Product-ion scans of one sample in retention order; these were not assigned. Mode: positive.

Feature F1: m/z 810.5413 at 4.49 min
86.097 (16), 125.000 (9), 184.073 (100), 185.077 (4), 810.542 (14)

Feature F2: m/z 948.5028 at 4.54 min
86.097 (25), 125.000 (12), 184.073 (100), 185.078 (4), 198.089 (5), 912.528 (6), 948.502 (24)

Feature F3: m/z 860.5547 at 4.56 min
60.082 (4), 86.097 (19), 125.000 (10), 184.073 (100), 185.077 (5), 860.550 (10)

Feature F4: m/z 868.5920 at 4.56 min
86.097 (16), 125.000 (8), 184.073 (100), 810.541 (21), 811.546 (6)

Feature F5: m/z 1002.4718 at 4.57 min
86.097 (24), 125.000 (16), 184.073 (100), 185.077 (6), 1002.474 (22)

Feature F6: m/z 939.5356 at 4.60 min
86.097 (21), 95.086 (5), 125.000 (10), 184.073 (100), 185.077 (5), 341.305 (8), 469.328 (5), 679.507 (21), 680.511 (7), 939.525 (4)

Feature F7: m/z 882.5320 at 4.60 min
86.097 (29), 125.000 (11), 146.982 (5), 184.073 (100), 185.077 (5), 413.266 (4), 663.497 (12), 664.497 (3), 823.453 (4), 882.524 (17)

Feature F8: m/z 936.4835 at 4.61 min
86.097 (23), 125.000 (12), 184.073 (100), 185.077 (6), 936.487 (12)

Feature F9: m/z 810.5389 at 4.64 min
86.097 (17), 125.000 (10), 184.073 (100), 810.540 (14)

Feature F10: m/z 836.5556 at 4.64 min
60.082 (3), 86.097 (19), 125.000 (10), 184.073 (100), 185.077 (5), 836.553 (11)

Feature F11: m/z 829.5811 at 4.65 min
60.082 (4), 86.097 (27), 125.000 (9), 184.073 (88), 219.174 (100), 220.178 (10), 647.521 (4), 829.579 (35)

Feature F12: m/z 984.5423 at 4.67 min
86.097 (21), 125.000 (15), 184.073 (100), 185.077 (7), 984.548 (18)

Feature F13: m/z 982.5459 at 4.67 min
86.097 (22), 125.000 (13), 184.073 (100), 185.077 (4), 982.547 (17)

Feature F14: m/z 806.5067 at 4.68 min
86.097 (21), 152.007 (49), 184.073 (100), 203.143 (14), 219.174 (100), 220.178 (38), 221.181 (21), 241.156 (17), 370.174 (36), 806.503 (68)

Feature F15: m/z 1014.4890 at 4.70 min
71.074 (3), 86.097 (26), 125.000 (15), 184.073 (100), 185.077 (6), 198.089 (6), 1014.492 (32)

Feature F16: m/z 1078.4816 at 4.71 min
86.097 (23), 98.985 (4), 125.000 (16), 184.073 (100), 185.077 (6), 1042.505 (5), 1078.485 (16)

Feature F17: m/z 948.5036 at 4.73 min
86.097 (23), 125.000 (14), 184.073 (100), 185.077 (3), 198.089 (5), 912.527 (6), 948.504 (21)

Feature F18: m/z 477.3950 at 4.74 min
88.113 (50), 113.060 (13), 141.055 (100), 142.058 (5)

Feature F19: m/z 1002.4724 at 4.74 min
86.097 (22), 125.000 (14), 184.073 (100), 185.077 (5), 1002.475 (24)

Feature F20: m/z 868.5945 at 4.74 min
86.097 (20), 125.000 (10), 184.073 (100), 185.077 (5), 219.175 (3), 810.538 (15), 811.537 (5)

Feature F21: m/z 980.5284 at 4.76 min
86.097 (22), 125.000 (13), 184.073 (100), 185.077 (3), 198.089 (5), 944.555 (8), 945.557 (3), 980.533 (9)

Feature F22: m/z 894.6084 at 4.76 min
86.097 (18), 125.000 (11), 184.073 (100), 185.077 (6), 836.553 (15), 837.558 (5)

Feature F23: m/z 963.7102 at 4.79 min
86.097 (21), 125.000 (12), 127.112 (9), 184.073 (100), 185.077 (4), 327.252 (17), 349.236 (11), 493.350 (78), 494.353 (14)

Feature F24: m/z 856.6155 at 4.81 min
86.097 (23), 125.000 (9), 146.982 (5), 184.073 (100), 185.077 (3), 637.480 (12), 638.484 (4), 797.438 (4), 798.565 (14), 799.570 (5)

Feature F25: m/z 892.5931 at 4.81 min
86.097 (16), 125.000 (9), 184.073 (100), 185.077 (3), 834.538 (18), 835.541 (6)

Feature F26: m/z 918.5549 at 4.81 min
86.097 (18), 125.000 (11), 184.073 (100), 185.077 (8), 918.562 (7)

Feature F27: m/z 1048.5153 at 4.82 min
86.097 (23), 98.985 (3), 125.000 (13), 184.073 (100), 185.077 (5), 1048.517 (25)

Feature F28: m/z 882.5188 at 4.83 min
86.097 (21), 125.000 (10), 184.073 (100), 185.077 (5), 663.495 (4), 824.583 (6), 882.518 (12)

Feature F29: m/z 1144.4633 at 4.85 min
86.097 (23), 98.985 (4), 125.000 (16), 184.073 (100), 185.077 (5), 1144.466 (26)

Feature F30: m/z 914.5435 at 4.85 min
86.097 (21), 125.000 (12), 184.073 (100), 185.077 (3), 846.542 (6), 878.568 (7), 914.548 (4)

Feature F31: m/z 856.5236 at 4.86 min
86.097 (31), 125.000 (10), 146.982 (10), 184.073 (100), 185.077 (5), 637.480 (26), 638.483 (7), 797.439 (8), 798.569 (9), 856.511 (18)

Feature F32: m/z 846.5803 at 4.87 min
60.082 (4), 86.097 (24), 125.000 (11), 146.982 (3), 184.073 (100), 185.077 (4), 663.494 (5), 846.568 (13)

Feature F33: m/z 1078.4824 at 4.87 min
86.097 (22), 98.985 (4), 125.000 (14), 184.073 (100), 185.077 (5), 1042.502 (5), 1078.483 (12)

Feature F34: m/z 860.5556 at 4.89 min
60.082 (4), 86.097 (20), 125.000 (11), 184.073 (100), 185.077 (4), 860.552 (13)

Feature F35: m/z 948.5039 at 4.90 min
86.097 (22), 125.000 (12), 184.073 (100), 185.077 (3), 198.089 (5), 912.527 (7), 948.503 (13)

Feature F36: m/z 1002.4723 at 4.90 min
71.074 (4), 86.097 (26), 125.000 (14), 184.073 (100), 185.077 (5), 711.517 (8), 966.539 (3), 1002.480 (23)

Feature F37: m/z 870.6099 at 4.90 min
86.097 (15), 125.000 (8), 184.073 (100), 185.077 (4), 812.556 (13), 813.557 (3)

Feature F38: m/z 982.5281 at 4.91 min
86.097 (23), 125.000 (14), 184.073 (100), 185.077 (6), 198.089 (4), 946.555 (5), 982.530 (13)

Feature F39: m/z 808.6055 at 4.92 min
60.082 (3), 86.097 (18), 125.000 (10), 184.073 (100), 808.607 (13)

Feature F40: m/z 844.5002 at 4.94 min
60.082 (4), 86.097 (19), 125.000 (11), 184.073 (100), 185.077 (3), 844.500 (11)

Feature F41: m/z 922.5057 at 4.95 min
86.097 (21), 125.000 (12), 184.073 (100), 185.077 (6), 848.556 (3), 922.503 (6)

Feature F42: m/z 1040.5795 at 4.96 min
86.097 (21), 125.000 (14), 184.073 (100), 185.077 (5), 198.089 (4), 946.552 (6), 981.533 (5), 982.530 (16), 983.536 (4)

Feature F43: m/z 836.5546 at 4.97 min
60.082 (4), 86.097 (21), 125.000 (12), 184.073 (100), 185.077 (3), 836.554 (11)

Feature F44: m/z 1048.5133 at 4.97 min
86.097 (23), 98.985 (4), 125.000 (16), 184.073 (100), 185.077 (5), 1048.516 (25)

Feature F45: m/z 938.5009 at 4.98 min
86.097 (23), 125.000 (14), 184.073 (100), 185.077 (6), 938.505 (18)

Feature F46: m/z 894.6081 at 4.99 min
86.097 (17), 125.000 (10), 184.073 (100), 185.077 (5), 836.556 (18), 837.557 (7)

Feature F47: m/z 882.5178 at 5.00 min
86.097 (24), 125.000 (11), 184.073 (100), 185.077 (4), 824.578 (8)

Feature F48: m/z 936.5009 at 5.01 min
86.097 (24), 125.000 (12), 184.073 (100), 185.077 (3), 681.504 (5), 936.504 (19)

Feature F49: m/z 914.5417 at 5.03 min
86.097 (18), 125.000 (11), 184.073 (100), 878.569 (3), 914.544 (12)

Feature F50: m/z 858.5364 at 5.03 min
60.082 (4), 86.097 (21), 125.000 (11), 184.073 (100), 185.077 (4), 639.495 (4), 858.529 (12)

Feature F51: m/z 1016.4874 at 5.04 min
71.074 (3), 86.097 (28), 125.000 (16), 184.073 (100), 185.077 (6), 198.089 (6), 1016.489 (25)

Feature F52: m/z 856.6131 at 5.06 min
86.097 (21), 125.000 (8), 146.982 (3), 184.073 (100), 185.077 (3), 637.480 (4), 673.538 (9), 674.540 (4), 798.564 (19), 799.568 (6)

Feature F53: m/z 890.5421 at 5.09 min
86.097 (21), 125.000 (11), 184.073 (100), 185.077 (3), 890.545 (12)

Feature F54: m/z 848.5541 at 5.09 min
60.082 (3), 86.097 (18), 125.000 (10), 184.073 (100), 185.077 (7), 848.558 (9)

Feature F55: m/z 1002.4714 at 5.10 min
71.074 (3), 86.097 (24), 125.000 (14), 184.073 (100), 185.077 (5), 711.517 (8), 966.534 (4), 1002.481 (25)

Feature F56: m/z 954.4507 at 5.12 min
86.097 (25), 125.000 (12), 184.073 (100), 185.077 (7), 954.455 (15)

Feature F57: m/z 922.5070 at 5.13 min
86.097 (20), 125.000 (12), 184.073 (100), 185.077 (7), 922.502 (4)

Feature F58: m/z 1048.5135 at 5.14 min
86.097 (23), 125.000 (15), 184.073 (100), 185.077 (5), 1048.517 (29)

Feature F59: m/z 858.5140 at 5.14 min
60.082 (4), 86.097 (25), 125.000 (11), 146.982 (4), 184.073 (100), 185.077 (3), 639.496 (5), 800.581 (7), 822.547 (3), 858.518 (13)

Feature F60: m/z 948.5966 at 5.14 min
86.097 (20), 125.000 (11), 184.073 (100), 198.089 (4), 890.543 (22), 891.546 (7)

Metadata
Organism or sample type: Homo sapiens
Study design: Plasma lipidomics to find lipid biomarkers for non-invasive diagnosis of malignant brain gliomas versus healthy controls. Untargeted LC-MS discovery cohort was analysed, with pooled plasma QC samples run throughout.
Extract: chloroform/methanol (2:1)
Material: plasma
Project: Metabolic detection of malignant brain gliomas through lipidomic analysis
